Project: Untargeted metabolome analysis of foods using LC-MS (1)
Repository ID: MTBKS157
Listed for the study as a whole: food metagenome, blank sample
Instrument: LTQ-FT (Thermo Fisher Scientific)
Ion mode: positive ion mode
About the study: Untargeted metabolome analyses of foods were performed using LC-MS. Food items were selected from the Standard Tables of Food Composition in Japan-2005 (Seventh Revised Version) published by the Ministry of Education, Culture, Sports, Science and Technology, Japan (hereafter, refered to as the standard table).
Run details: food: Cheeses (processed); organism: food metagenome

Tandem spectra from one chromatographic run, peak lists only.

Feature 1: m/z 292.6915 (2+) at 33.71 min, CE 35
{"mz": [86.037, 129.116, 132.012, 183.117, 227.033, 228.215, 247.251, 260.145, 261.143, 269.664, 271.598, 274.387, 275.081, 283.964, 285.098, 286.145, 325.375, 340.365, 357.329, 364.867, 372.778, 373.422, 429.922, 436.290, 453.270], "intensity": [1, 2, 13, 2, 9, 15, 4, 2, 4, 3, 8, 2, 7, 83, 1, 1, 1, 5, 35, 1, 17, 8, 2, 2, 100]}

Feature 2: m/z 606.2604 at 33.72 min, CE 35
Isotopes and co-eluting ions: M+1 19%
{"mz": [216.964, 231.053, 243.223, 245.012, 246.147, 261.040, 328.085, 346.185, 347.229, 358.089, 376.157, 377.253, 411.995, 439.214, 441.257, 447.182, 457.134, 458.225, 475.170, 476.213, 493.485, 552.222, 560.305, 570.239, 571.319, 588.267, 589.351], "intensity": [2, 5, 2, 19, 2, 2, 2, 12, 2, 6, 18, 3, 2, 2, 1, 6, 11, 4, 100, 18, 4, 3, 2, 13, 3, 29, 6]}

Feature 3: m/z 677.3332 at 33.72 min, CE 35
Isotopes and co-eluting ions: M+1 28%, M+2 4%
{"mz": [215.121, 313.961, 316.163, 363.236, 394.975, 399.229, 411.293, 413.220, 429.164, 431.212, 445.270, 463.248, 467.251, 476.456, 484.181, 485.240, 494.317, 502.364, 505.302, 512.218, 530.263, 615.576, 621.431, 638.586, 641.369, 658.703, 659.372, 660.481], "intensity": [1, 1, 5, 1, 1, 2, 1, 8, 1, 10, 2, 9, 2, 2, 8, 3, 9, 13, 1, 66, 100, 1, 1, 3, 3, 3, 22, 1]}

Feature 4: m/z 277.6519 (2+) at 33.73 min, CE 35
{"mz": [119.958, 120.976, 136.074, 164.991, 181.962, 217.134, 226.254, 245.057, 246.164, 254.834, 269.238, 310.257, 311.273, 373.239, 391.314, 392.379, 407.290, 408.371], "intensity": [29, 2, 3, 1, 2, 1, 4, 2, 1, 5, 16, 5, 1, 3, 11, 2, 100, 16]}

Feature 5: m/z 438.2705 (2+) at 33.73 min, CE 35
{"mz": [128.928, 226.147, 350.355, 355.826, 357.252, 358.365, 359.155, 364.358, 373.012, 381.932, 407.125, 415.437, 420.377, 421.154, 429.954, 456.244, 501.354, 502.471, 519.447, 584.386, 585.501, 616.452, 630.566, 747.500, 748.485], "intensity": [1, 1, 2, 3, 12, 2, 2, 13, 17, 7, 2, 2, 2, 4, 100, 1, 5, 2, 4, 3, 1, 2, 3, 21, 7]}

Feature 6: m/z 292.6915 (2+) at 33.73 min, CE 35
{"mz": [86.014, 132.083, 183.163, 227.163, 228.092, 247.161, 260.218, 261.236, 269.713, 271.694, 274.988, 277.435, 283.966, 284.847, 309.159, 325.262, 340.189, 357.322, 364.368, 372.952, 429.863, 430.466, 436.260, 453.328], "intensity": [1, 12, 1, 9, 16, 4, 2, 1, 5, 11, 4, 2, 85, 1, 1, 1, 6, 29, 3, 41, 1, 2, 2, 100]}

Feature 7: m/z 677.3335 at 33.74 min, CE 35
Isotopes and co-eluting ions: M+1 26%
{"mz": [214.986, 316.140, 330.178, 346.232, 363.358, 395.150, 399.366, 413.198, 429.076, 431.291, 445.277, 463.185, 466.388, 467.276, 476.353, 484.201, 485.374, 486.311, 494.229, 502.322, 506.336, 512.171, 530.228, 615.364, 638.422, 641.429, 658.768, 659.394], "intensity": [1, 5, 2, 1, 1, 2, 2, 10, 2, 6, 2, 14, 2, 2, 3, 8, 2, 2, 10, 14, 2, 77, 100, 1, 1, 6, 4, 19]}

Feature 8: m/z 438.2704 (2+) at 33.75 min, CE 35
{"mz": [129.077, 226.123, 350.364, 355.758, 357.192, 358.284, 364.231, 364.866, 373.067, 382.034, 406.825, 407.488, 415.629, 420.683, 421.471, 429.966, 456.344, 501.460, 502.502, 519.478, 584.427, 585.420, 613.471, 616.448, 617.485, 630.345, 747.507, 748.445], "intensity": [1, 1, 1, 3, 11, 2, 10, 3, 15, 8, 1, 1, 2, 3, 6, 100, 2, 4, 3, 4, 3, 1, 1, 2, 1, 3, 19, 9]}

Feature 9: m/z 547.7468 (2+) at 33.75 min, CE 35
{"mz": [288.302, 380.269, 400.697, 417.394, 418.425, 433.300, 449.475, 451.400, 482.482, 489.747, 490.424, 491.367, 498.760, 499.438, 508.075, 525.142, 530.018, 536.254, 538.650, 539.306, 539.932, 580.493, 617.422, 678.271, 679.348, 686.430, 800.450, 898.506], "intensity": [2, 1, 4, 6, 1, 3, 8, 1, 9, 6, 4, 5, 100, 16, 1, 2, 2, 3, 10, 5, 1, 2, 3, 3, 1, 1, 3, 2]}

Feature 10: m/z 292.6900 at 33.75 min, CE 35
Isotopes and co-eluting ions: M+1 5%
{"mz": [85.967, 128.987, 132.020, 182.000, 183.112, 213.206, 227.094, 228.144, 247.018, 260.219, 261.248, 269.730, 275.111, 277.271, 280.344, 281.066, 283.923, 284.974, 286.211], "intensity": [1, 3, 17, 1, 3, 1, 12, 19, 3, 6, 5, 3, 9, 6, 1, 3, 100, 3, 1]}

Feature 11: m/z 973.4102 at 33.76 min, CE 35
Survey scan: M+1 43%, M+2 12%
{"mz": [358.260, 374.214, 452.231, 470.206, 475.174, 567.387, 584.746, 585.372, 588.181, 633.100, 686.204, 696.319, 714.205, 734.401, 799.237, 809.416, 827.189, 827.947, 955.366, 956.478], "intensity": [2, 1, 4, 6, 1, 4, 1, 7, 2, 1, 1, 7, 51, 3, 2, 5, 100, 1, 9, 2]}

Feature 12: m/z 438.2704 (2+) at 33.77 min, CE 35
{"mz": [129.085, 260.199, 355.558, 356.331, 357.295, 358.425, 364.413, 372.970, 382.007, 415.547, 420.547, 421.384, 430.002, 456.511, 501.356, 502.399, 519.426, 584.466, 585.508, 599.496, 616.439, 630.501, 747.441, 748.455], "intensity": [1, 1, 2, 1, 13, 3, 15, 19, 5, 3, 3, 3, 100, 1, 5, 4, 5, 3, 1, 1, 1, 3, 24, 9]}

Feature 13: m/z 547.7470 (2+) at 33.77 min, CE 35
{"mz": [380.352, 400.883, 417.401, 433.218, 442.364, 449.478, 451.252, 474.073, 482.397, 489.793, 490.520, 491.341, 498.772, 499.429, 507.023, 525.011, 530.390, 536.056, 538.450, 539.256, 580.480, 617.438, 678.247, 686.547, 784.496, 800.543, 807.356, 898.492], "intensity": [1, 5, 7, 4, 2, 9, 1, 1, 11, 6, 4, 2, 100, 14, 1, 3, 1, 4, 5, 9, 1, 3, 4, 1, 1, 3, 1, 4]}

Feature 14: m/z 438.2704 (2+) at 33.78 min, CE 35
{"mz": [129.084, 350.267, 355.668, 357.239, 358.392, 364.400, 372.938, 374.061, 381.937, 412.746, 415.553, 421.110, 421.936, 429.978, 430.898, 456.410, 501.456, 502.414, 519.416, 520.515, 584.408, 585.504, 613.534, 630.447, 730.481, 747.433, 748.460, 749.513], "intensity": [2, 1, 2, 13, 4, 13, 16, 2, 5, 1, 2, 6, 2, 100, 6, 2, 5, 4, 5, 2, 4, 1, 1, 3, 1, 21, 7, 1]}

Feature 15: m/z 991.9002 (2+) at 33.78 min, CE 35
{"mz": [580.151, 808.802, 817.552, 818.294, 840.807, 845.268, 973.462, 974.527, 1311.278, 1695.615, 1836.408, 1846.137, 1849.264, 1856.088, 1869.475, 1882.329, 1902.774, 1922.089, 1929.109, 1936.037, 1946.424, 1948.664, 1956.848, 1966.205, 1968.580, 1969.778, 1977.011, 1980.052], "intensity": [3, 3, 4, 3, 3, 3, 10, 9, 3, 3, 4, 6, 2, 8, 4, 2, 10, 13, 3, 19, 3, 35, 8, 100, 4, 5, 4, 5]}

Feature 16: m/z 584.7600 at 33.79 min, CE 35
{"mz": [226.176, 260.118, 299.199, 331.204, 340.231, 357.251, 358.306, 429.049, 443.771, 456.234, 457.271, 467.862, 475.365, 484.113, 492.795, 493.502, 510.316, 524.367, 526.280, 526.933, 527.569, 535.070, 535.928, 542.117, 566.351, 567.237, 575.077, 575.946], "intensity": [12, 2, 5, 4, 3, 100, 6, 4, 2, 19, 3, 3, 22, 2, 16, 3, 5, 24, 8, 8, 3, 70, 18, 4, 2, 7, 3, 7]}

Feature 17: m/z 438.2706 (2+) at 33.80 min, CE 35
{"mz": [129.046, 226.145, 355.806, 357.251, 358.239, 359.108, 364.417, 372.987, 373.962, 381.947, 415.658, 420.595, 421.527, 429.970, 430.876, 456.384, 501.462, 502.518, 519.441, 520.468, 584.362, 585.425, 613.479, 616.555, 630.383, 747.520, 748.475, 749.576], "intensity": [1, 1, 2, 10, 2, 2, 13, 15, 2, 5, 2, 3, 4, 100, 7, 1, 4, 3, 4, 1, 4, 1, 1, 1, 2, 19, 9, 2]}

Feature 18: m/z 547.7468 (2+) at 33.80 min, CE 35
{"mz": [400.743, 417.416, 433.216, 442.345, 449.507, 451.337, 482.465, 489.715, 490.336, 491.358, 498.696, 499.406, 506.984, 524.787, 525.487, 530.439, 536.185, 538.749, 539.391, 580.392, 617.577, 678.402, 686.472, 768.824, 800.650, 801.620, 807.374, 898.552], "intensity": [4, 6, 3, 1, 14, 2, 11, 8, 5, 4, 100, 23, 2, 2, 2, 3, 10, 6, 7, 3, 2, 4, 2, 2, 2, 2, 1, 2]}

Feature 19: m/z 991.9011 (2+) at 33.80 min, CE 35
{"mz": [619.703, 657.224, 700.677, 765.228, 846.217, 943.483, 948.260, 1035.530, 1238.530, 1400.556, 1529.460, 1618.254, 1691.636, 1894.968, 1897.673, 1899.188, 1905.425, 1916.222, 1944.970, 1948.179, 1952.094, 1955.584, 1957.967, 1964.582, 1970.828, 1973.442, 1980.159, 1983.889], "intensity": [10, 10, 21, 30, 80, 6, 20, 98, 100, 31, 76, 6, 24, 6, 13, 18, 11, 7, 12, 6, 15, 14, 13, 7, 28, 24, 6, 23]}

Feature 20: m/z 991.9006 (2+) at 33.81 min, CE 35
{"mz": [846.067, 846.823, 949.276, 1529.375, 1816.026, 1853.522, 1862.723, 1898.583, 1907.933, 1919.364, 1920.690, 1923.425, 1924.250, 1925.328, 1930.196, 1938.326, 1939.968, 1941.459, 1961.302, 1963.407, 1965.078, 1966.247, 1970.454, 1971.433, 1974.714, 1975.698, 1977.305, 1983.928], "intensity": [3, 2, 3, 4, 2, 2, 2, 35, 3, 4, 3, 100, 44, 5, 20, 7, 41, 3, 17, 9, 13, 4, 2, 6, 4, 15, 6, 10]}

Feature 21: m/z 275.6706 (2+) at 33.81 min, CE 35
{"mz": [86.035, 132.040, 136.074, 239.207, 249.202, 252.682, 254.052, 256.295, 257.176, 266.622, 295.217, 296.202, 391.477, 405.438, 419.296, 420.306, 437.394, 438.459, 451.360, 452.418, 461.414], "intensity": [2, 9, 2, 23, 1, 96, 2, 55, 3, 6, 68, 2, 1, 1, 78, 4, 13, 1, 100, 5, 2]}

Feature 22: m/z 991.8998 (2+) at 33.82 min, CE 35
{"mz": [775.513, 809.253, 818.160, 869.691, 879.024, 887.506, 893.354, 933.701, 973.444, 974.355, 1477.966, 1841.977, 1866.354, 1878.817, 1888.533, 1893.846, 1927.834, 1931.765, 1934.443, 1941.690, 1943.764, 1952.716, 1954.952, 1958.063, 1961.779, 1970.934, 1973.399, 1974.300], "intensity": [14, 6, 7, 6, 7, 11, 8, 6, 11, 8, 6, 9, 9, 10, 15, 44, 8, 15, 8, 8, 26, 8, 16, 100, 9, 35, 37, 6]}

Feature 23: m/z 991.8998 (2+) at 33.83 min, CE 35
{"mz": [292.105, 657.236, 700.722, 765.334, 817.846, 846.262, 870.481, 948.135, 1035.502, 1238.543, 1326.391, 1400.474, 1529.016, 1529.639, 1691.391, 1842.063, 1866.720, 1895.883, 1913.907, 1952.669, 1954.198, 1957.727, 1960.387, 1962.797, 1966.896, 1970.975, 1974.142, 1974.964], "intensity": [4, 4, 5, 13, 4, 46, 3, 7, 29, 51, 3, 14, 3, 21, 10, 3, 4, 4, 18, 22, 100, 14, 4, 4, 14, 20, 44, 5]}

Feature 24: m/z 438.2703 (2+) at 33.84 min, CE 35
{"mz": [226.071, 355.784, 357.225, 358.525, 364.296, 364.934, 372.828, 373.458, 381.975, 415.562, 420.686, 421.624, 429.853, 430.465, 456.354, 501.366, 502.435, 519.521, 520.399, 584.471, 585.434, 613.534, 616.532, 630.401, 631.474, 747.491, 748.461, 749.531], "intensity": [2, 3, 15, 3, 12, 4, 12, 8, 7, 4, 6, 3, 100, 46, 3, 5, 4, 8, 2, 4, 2, 2, 1, 4, 2, 29, 9, 2]}

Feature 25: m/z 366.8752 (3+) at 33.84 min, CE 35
{"mz": [126.966, 174.969, 203.040, 244.260, 260.215, 307.818, 341.844, 350.315, 351.126, 354.284, 355.331, 385.109, 412.498, 428.540, 440.279, 449.005, 485.376, 514.562, 515.712, 525.345, 614.385, 727.485, 768.521, 769.500], "intensity": [3, 4, 4, 1, 1, 2, 2, 5, 9, 3, 3, 2, 1, 1, 3, 100, 3, 74, 1, 1, 2, 1, 6, 3]}

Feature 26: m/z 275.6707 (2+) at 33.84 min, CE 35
{"mz": [86.036, 132.081, 135.942, 239.244, 252.666, 253.818, 256.159, 257.206, 266.696, 295.151, 296.379, 391.219, 405.304, 419.290, 420.194, 437.401, 451.368, 452.416, 461.346], "intensity": [2, 7, 2, 22, 100, 1, 54, 1, 5, 62, 2, 2, 2, 80, 3, 13, 98, 6, 3]}

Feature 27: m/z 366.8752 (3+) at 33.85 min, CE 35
{"mz": [127.063, 174.933, 202.899, 244.148, 260.094, 307.784, 341.937, 350.264, 351.044, 354.364, 355.358, 384.720, 428.311, 440.106, 449.015, 485.444, 514.586, 515.642, 614.462, 768.484, 769.574], "intensity": [4, 4, 4, 1, 1, 2, 1, 6, 8, 2, 4, 1, 1, 2, 100, 3, 83, 2, 2, 6, 2]}

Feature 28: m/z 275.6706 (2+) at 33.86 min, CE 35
{"mz": [85.962, 131.995, 135.865, 219.192, 239.147, 252.668, 253.325, 256.243, 257.337, 266.794, 295.140, 296.278, 391.282, 405.329, 419.321, 420.292, 437.339, 438.265, 451.327, 452.421, 461.288], "intensity": [2, 8, 1, 1, 23, 100, 6, 60, 2, 5, 58, 4, 1, 1, 79, 8, 10, 2, 91, 10, 2]}

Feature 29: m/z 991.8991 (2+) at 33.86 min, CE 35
{"mz": [453.921, 619.789, 657.237, 700.548, 765.449, 846.195, 847.017, 948.270, 964.386, 973.749, 974.644, 1035.532, 1238.435, 1400.521, 1529.472, 1530.719, 1691.624, 1870.710, 1886.069, 1914.652, 1929.624, 1947.904, 1951.647, 1956.316, 1960.564, 1968.777, 1970.433, 1981.604], "intensity": [7, 7, 9, 7, 11, 96, 11, 9, 7, 9, 6, 88, 78, 25, 100, 5, 36, 7, 13, 9, 14, 7, 25, 8, 31, 9, 56, 16]}

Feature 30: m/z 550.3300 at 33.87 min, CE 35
{"mz": [197.003, 239.182, 244.184, 256.256, 295.253, 372.414, 374.326, 384.958, 402.366, 419.305, 434.339, 437.344, 440.208, 449.029, 449.977, 451.361, 485.399, 491.935, 498.767, 500.353, 508.514, 515.354, 516.407, 525.317, 532.439, 533.343, 537.543, 541.429], "intensity": [8, 53, 6, 47, 17, 6, 5, 15, 21, 26, 23, 100, 12, 89, 12, 5, 4, 14, 5, 7, 5, 29, 6, 12, 22, 22, 5, 8]}

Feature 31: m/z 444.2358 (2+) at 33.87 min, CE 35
{"mz": [132.944, 222.101, 240.192, 258.136, 289.047, 364.459, 378.275, 379.615, 385.406, 402.259, 434.539, 435.580, 486.401, 599.382, 600.379, 613.595, 630.372, 631.499, 656.365, 755.463, 756.375], "intensity": [6, 1, 8, 4, 11, 1, 6, 4, 2, 10, 3, 7, 13, 41, 1, 1, 33, 1, 7, 100, 6]}

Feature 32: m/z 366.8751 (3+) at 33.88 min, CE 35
{"mz": [126.997, 175.062, 203.020, 244.181, 307.766, 341.718, 350.308, 351.094, 354.288, 355.409, 361.442, 384.820, 440.220, 449.039, 485.365, 514.542, 614.433, 768.485, 769.592], "intensity": [2, 3, 3, 2, 3, 1, 7, 10, 2, 3, 1, 2, 3, 100, 3, 79, 2, 4, 2]}

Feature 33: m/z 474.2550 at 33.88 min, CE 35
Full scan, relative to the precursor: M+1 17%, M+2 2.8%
{"mz": [197.021, 214.018, 225.167, 243.104, 244.064, 261.098, 315.021, 326.076, 343.130, 357.187, 361.440, 375.184, 385.290, 399.911, 411.250, 415.731, 416.503, 428.325, 438.660, 439.272, 456.251, 457.214, 461.555, 465.358], "intensity": [5, 12, 3, 37, 2, 31, 3, 14, 100, 3, 1, 6, 2, 1, 11, 14, 3, 2, 5, 27, 72, 62, 1, 1]}

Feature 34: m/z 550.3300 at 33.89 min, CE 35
{"mz": [226.176, 239.268, 244.192, 256.225, 274.315, 295.238, 354.433, 374.190, 384.744, 385.352, 401.731, 402.433, 419.334, 434.410, 437.325, 440.256, 449.076, 450.066, 451.496, 492.414, 500.499, 515.357, 516.353, 525.451, 526.244, 532.494, 533.392, 540.785], "intensity": [5, 54, 6, 47, 5, 15, 5, 5, 9, 7, 11, 20, 21, 17, 99, 11, 100, 8, 5, 7, 9, 25, 5, 9, 5, 13, 17, 6]}

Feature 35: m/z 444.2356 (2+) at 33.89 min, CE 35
{"mz": [133.053, 222.136, 240.174, 258.155, 289.063, 355.298, 364.185, 378.212, 379.139, 402.303, 412.306, 426.298, 430.340, 434.389, 435.262, 435.863, 486.357, 599.370, 600.360, 613.285, 630.357, 631.447, 656.501, 737.655, 755.441, 756.393], "intensity": [5, 2, 8, 3, 11, 1, 1, 9, 2, 11, 2, 1, 1, 3, 8, 4, 17, 39, 3, 1, 30, 1, 6, 1, 100, 7]}

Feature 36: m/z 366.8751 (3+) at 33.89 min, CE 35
{"mz": [127.003, 175.101, 202.962, 244.294, 260.329, 293.880, 307.852, 350.357, 351.204, 354.374, 355.312, 372.308, 384.721, 428.449, 440.268, 449.033, 449.953, 485.433, 514.562, 515.478, 614.323, 768.450, 769.482], "intensity": [3, 5, 4, 1, 1, 1, 1, 7, 7, 2, 4, 1, 3, 1, 4, 100, 7, 3, 68, 13, 2, 5, 3]}

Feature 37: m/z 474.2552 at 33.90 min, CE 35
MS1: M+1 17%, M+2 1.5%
{"mz": [197.136, 214.035, 225.027, 243.090, 244.072, 261.101, 315.201, 325.170, 326.195, 343.177, 356.956, 375.258, 411.312, 415.871, 421.180, 428.279, 438.492, 439.159, 456.247, 457.204, 458.358, 461.895, 465.208], "intensity": [6, 13, 2, 36, 2, 38, 2, 1, 12, 100, 1, 6, 12, 13, 1, 1, 3, 33, 77, 58, 1, 2, 2]}

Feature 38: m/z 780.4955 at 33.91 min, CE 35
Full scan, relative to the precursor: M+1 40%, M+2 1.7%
{"mz": [227.120, 244.238, 306.180, 310.112, 323.270, 341.256, 393.257, 409.254, 422.276, 424.370, 438.405, 440.319, 509.458, 519.414, 520.448, 537.414, 553.352, 606.539, 634.619, 652.447, 722.772, 736.223, 745.584, 761.867, 762.805, 763.578], "intensity": [1, 26, 2, 1, 14, 3, 3, 4, 4, 4, 3, 41, 7, 18, 4, 100, 16, 1, 8, 5, 3, 2, 1, 2, 7, 15]}

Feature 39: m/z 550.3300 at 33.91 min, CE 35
{"mz": [197.065, 239.203, 244.267, 256.136, 274.034, 295.316, 331.255, 354.302, 385.210, 391.432, 402.362, 419.288, 420.119, 434.431, 437.390, 440.022, 448.948, 451.378, 491.776, 499.213, 500.302, 514.905, 515.564, 516.466, 525.383, 532.299, 533.411, 541.563], "intensity": [5, 40, 4, 47, 3, 10, 4, 5, 11, 5, 28, 21, 5, 18, 100, 5, 66, 5, 11, 5, 5, 9, 20, 8, 7, 15, 15, 8]}

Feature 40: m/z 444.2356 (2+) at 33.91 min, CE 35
{"mz": [132.943, 222.357, 240.117, 258.035, 289.063, 364.205, 378.172, 402.261, 435.468, 438.145, 486.381, 599.378, 600.520, 630.492, 631.307, 656.357, 755.486, 756.571], "intensity": [6, 1, 10, 3, 11, 1, 5, 9, 10, 1, 11, 40, 5, 29, 1, 8, 100, 10]}

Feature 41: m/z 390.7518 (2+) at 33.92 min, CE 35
{"mz": [228.137, 244.089, 323.355, 324.442, 341.305, 343.293, 372.137, 382.035, 438.375, 440.352, 520.342, 537.425, 553.454, 634.627, 652.203], "intensity": [1, 52, 2, 1, 34, 1, 2, 2, 2, 39, 1, 100, 5, 4, 1]}

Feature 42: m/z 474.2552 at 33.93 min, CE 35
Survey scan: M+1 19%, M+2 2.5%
{"mz": [197.113, 214.096, 225.064, 243.132, 244.122, 261.186, 325.301, 326.210, 343.152, 357.203, 375.299, 411.395, 415.810, 416.489, 428.162, 437.422, 439.162, 456.295, 457.237, 458.756, 467.769], "intensity": [7, 15, 2, 33, 3, 36, 3, 11, 100, 1, 7, 9, 15, 4, 2, 1, 36, 81, 62, 1, 1]}

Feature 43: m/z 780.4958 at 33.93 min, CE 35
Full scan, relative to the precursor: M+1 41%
{"mz": [244.209, 310.236, 341.201, 393.370, 409.238, 420.516, 422.382, 424.404, 440.282, 509.489, 519.425, 520.371, 537.432, 553.281, 634.505, 652.320, 716.928, 722.594, 736.087, 762.519, 763.591, 770.879], "intensity": [27, 2, 3, 5, 2, 2, 3, 4, 43, 8, 21, 2, 100, 14, 7, 3, 2, 2, 1, 7, 16, 2]}

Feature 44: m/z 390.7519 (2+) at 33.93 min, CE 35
{"mz": [227.028, 228.113, 244.113, 341.343, 372.120, 381.927, 440.254, 519.623, 537.382, 553.392, 634.521], "intensity": [1, 1, 46, 34, 1, 3, 37, 1, 100, 4, 3]}

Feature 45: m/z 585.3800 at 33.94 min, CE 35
{"mz": [226.035, 227.112, 242.097, 243.104, 260.178, 299.175, 339.113, 340.374, 357.247, 358.302, 436.297, 453.434, 456.333, 457.286, 475.421, 493.027, 510.367, 515.915, 524.484, 535.753, 566.619, 567.547, 576.445], "intensity": [12, 2, 2, 1, 3, 1, 1, 4, 100, 17, 1, 2, 24, 5, 5, 3, 2, 2, 6, 4, 3, 2, 1]}

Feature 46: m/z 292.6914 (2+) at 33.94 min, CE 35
{"mz": [86.023, 129.104, 132.040, 183.188, 227.147, 228.147, 229.142, 260.284, 261.098, 269.692, 275.027, 277.222, 283.965, 284.702, 325.334, 340.193, 357.261, 358.309, 373.138, 436.330, 453.304, 454.275], "intensity": [2, 2, 18, 1, 11, 17, 1, 2, 2, 3, 4, 1, 95, 10, 3, 7, 35, 4, 4, 2, 100, 17]}

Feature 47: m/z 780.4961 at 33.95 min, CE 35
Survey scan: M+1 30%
{"mz": [227.184, 244.078, 310.253, 323.310, 341.367, 343.059, 393.416, 409.218, 422.380, 424.381, 438.463, 440.306, 509.530, 519.440, 520.434, 537.495, 553.340, 606.552, 634.478, 652.315, 736.601, 745.548, 748.055, 762.551, 763.555, 771.359], "intensity": [1, 24, 1, 11, 2, 1, 5, 3, 3, 3, 1, 39, 10, 20, 5, 100, 14, 1, 6, 4, 1, 2, 1, 7, 19, 1]}

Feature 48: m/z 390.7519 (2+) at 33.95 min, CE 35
{"mz": [228.194, 244.120, 323.373, 341.265, 372.256, 381.963, 440.267, 537.393, 553.528, 634.492, 652.393], "intensity": [2, 50, 1, 32, 2, 2, 40, 100, 4, 4, 1]}

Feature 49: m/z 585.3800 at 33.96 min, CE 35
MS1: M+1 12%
{"mz": [226.051, 227.080, 242.217, 243.152, 244.104, 260.172, 299.163, 339.231, 340.305, 341.286, 357.278, 358.341, 436.464, 453.377, 456.323, 457.390, 467.887, 475.511, 492.735, 493.405, 510.470, 515.557, 524.511, 535.853, 566.490, 567.426, 576.033], "intensity": [10, 1, 1, 1, 1, 2, 1, 2, 5, 1, 100, 15, 1, 2, 23, 5, 1, 3, 2, 1, 1, 2, 5, 3, 2, 3, 2]}

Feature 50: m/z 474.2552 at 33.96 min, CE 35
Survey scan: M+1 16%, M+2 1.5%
{"mz": [197.068, 198.074, 214.061, 215.115, 225.184, 243.117, 244.124, 261.123, 262.187, 315.185, 316.215, 325.283, 326.133, 327.241, 343.180, 344.250, 375.206, 376.232, 411.210, 412.314, 416.309, 428.254, 439.242, 440.236, 456.308, 457.238, 458.286, 466.035], "intensity": [6, 2, 14, 4, 2, 32, 12, 38, 13, 1, 2, 2, 9, 4, 78, 41, 4, 2, 6, 6, 11, 2, 21, 22, 61, 100, 42, 2]}

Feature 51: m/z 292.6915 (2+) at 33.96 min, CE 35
{"mz": [129.088, 131.994, 183.070, 227.195, 228.129, 229.258, 247.222, 260.150, 261.335, 269.667, 271.818, 275.111, 283.954, 284.784, 325.244, 340.327, 357.209, 358.339, 373.347, 436.356, 453.310, 454.357], "intensity": [2, 16, 1, 8, 15, 2, 1, 1, 3, 3, 1, 4, 87, 11, 2, 5, 36, 7, 3, 2, 100, 18]}
